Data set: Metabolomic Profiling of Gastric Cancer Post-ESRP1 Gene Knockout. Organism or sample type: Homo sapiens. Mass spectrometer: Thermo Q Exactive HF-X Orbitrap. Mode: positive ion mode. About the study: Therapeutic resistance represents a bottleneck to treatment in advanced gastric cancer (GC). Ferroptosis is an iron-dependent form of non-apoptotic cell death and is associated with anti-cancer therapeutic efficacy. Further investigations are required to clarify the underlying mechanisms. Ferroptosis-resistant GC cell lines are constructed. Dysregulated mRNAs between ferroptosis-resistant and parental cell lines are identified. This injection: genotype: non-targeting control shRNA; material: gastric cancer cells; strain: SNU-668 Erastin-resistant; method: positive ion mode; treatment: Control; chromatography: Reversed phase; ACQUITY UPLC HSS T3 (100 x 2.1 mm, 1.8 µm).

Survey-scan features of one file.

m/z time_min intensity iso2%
252.0141 0.48 2.1e6 -
346.0401 0.48 1.9e6 -
115.0867 0.48 1.3e6 -
245.9536 0.48 1.3e6 -
333.9642 0.48 1.0e6 -
652.0511 0.48 9.5e5 -
200.0757 0.48 9.3e5 -
114.0550 0.48 9.3e5 -
238.0384 0.48 8.0e5 -
260.1963 0.49 3.7e6 -
332.0944 0.49 2.7e6 -
489.1133 0.49 2.1e6 -
249.0366 0.49 1.9e6 -
262.1027 0.49 1.0e6 -
511.0954 0.50 4.8e6 -
173.0419 0.50 4.7e6 -
265.1113 0.50 4.1e6 -
114.0663 0.50 4.0e6 -
431.2350 0.50 2.3e6 -
533.0770 0.50 2.2e6 -
122.0714 0.50 2.0e6 -
177.0868 0.50 1.7e6 -
205.0818 0.50 1.6e6 -
354.0761 0.50 1.5e6 -
185.1282 0.50 1.0e6 -
383.9964 0.50 8.3e5 -
154.0263 0.51 7.2e6 -
160.0343 0.51 6.4e6 -
115.0367 0.51 5.8e6 -
144.1256 0.51 5.0e6 -
317.1924 0.51 4.1e6 -
244.0786 0.51 3.2e6 -
260.1712 0.51 3.1e6 -
170.0325 0.51 2.9e6 -
488.2564 0.51 2.8e6 -
351.0678 0.51 2.7e6 -
288.2275 0.51 2.5e6 -
225.1316 0.51 2.1e6 -
154.0585 0.51 2.1e6 -
244.6319 0.51 1.9e6 -
335.0941 0.51 1.8e6 -
260.0526 0.51 1.7e6 -
136.0481 0.51 1.6e6 -
117.0678 0.51 1.6e6 -
235.0920 0.51 1.4e6 -
161.0919 0.51 1.3e6 -
369.2488 0.51 1.3e6 -
158.1287 0.51 1.1e6 -
189.0158 0.51 1.1e6 -
217.1658 0.51 9.4e5 -
348.0689 0.52 4.1e6 -
370.0509 0.52 3.1e6 -
173.0919 0.52 3.0e6 -
369.0061 0.52 2.7e6 -
347.0240 0.52 2.6e6 -
384.9801 0.52 1.9e6 -
664.1147 0.52 1.6e6 -
272.1712 0.52 1.3e6 -
686.0959 0.52 1.1e6 -
324.0587 0.52 1.1e6 -
402.0199 0.52 9.1e5 -
251.1657 0.52 8.5e5 -
206.1518 0.52 8.1e5 -
568.1835 0.52 8.1e5 -
392.0331 0.52 8.0e5 -
160.1330 0.52 1.2e7 -
224.1276 0.52 3.9e6 -
386.0461 0.52 2.7e6 -
136.0749 0.52 2.2e6 -
85.0288 0.52 2.0e6 -
144.1017 0.52 1.7e6 -
194.1174 0.52 1.5e6 -
187.1074 0.52 1.5e6 -
408.0282 0.52 1.4e6 -
230.1131 0.52 1.4e6 -
424.0021 0.52 1.2e6 -
386.0248 0.52 9.7e5 -
230.1859 0.53 6.9e6 -
162.0499 0.53 3.1e6 -
178.0238 0.53 1.6e6 -
102.1280 0.53 1.5e6 -
296.0241 0.53 9.1e5 -
291.0692 0.54 1.0e7 -
140.0680 0.54 5.6e6 -
156.0420 0.54 3.3e6 -
181.0094 0.54 2.9e6 -
390.0098 0.54 1.6e6 -
374.7945 0.54 8.8e5 -
196.9833 0.55 1.6e6 -
296.8205 0.55 1.6e6 -
336.8385 0.55 1.1e6 -
312.9566 0.55 1.0e6 -
333.9644 0.55 9.8e5 -
212.9573 0.55 8.7e5 -
220.0365 0.56 2.6e6 -
185.9900 0.56 1.3e6 -
160.9199 0.56 1.2e6 -
276.8357 0.56 1.0e6 -
176.8938 0.56 9.2e5 -
335.9227 0.56 9.1e5 -
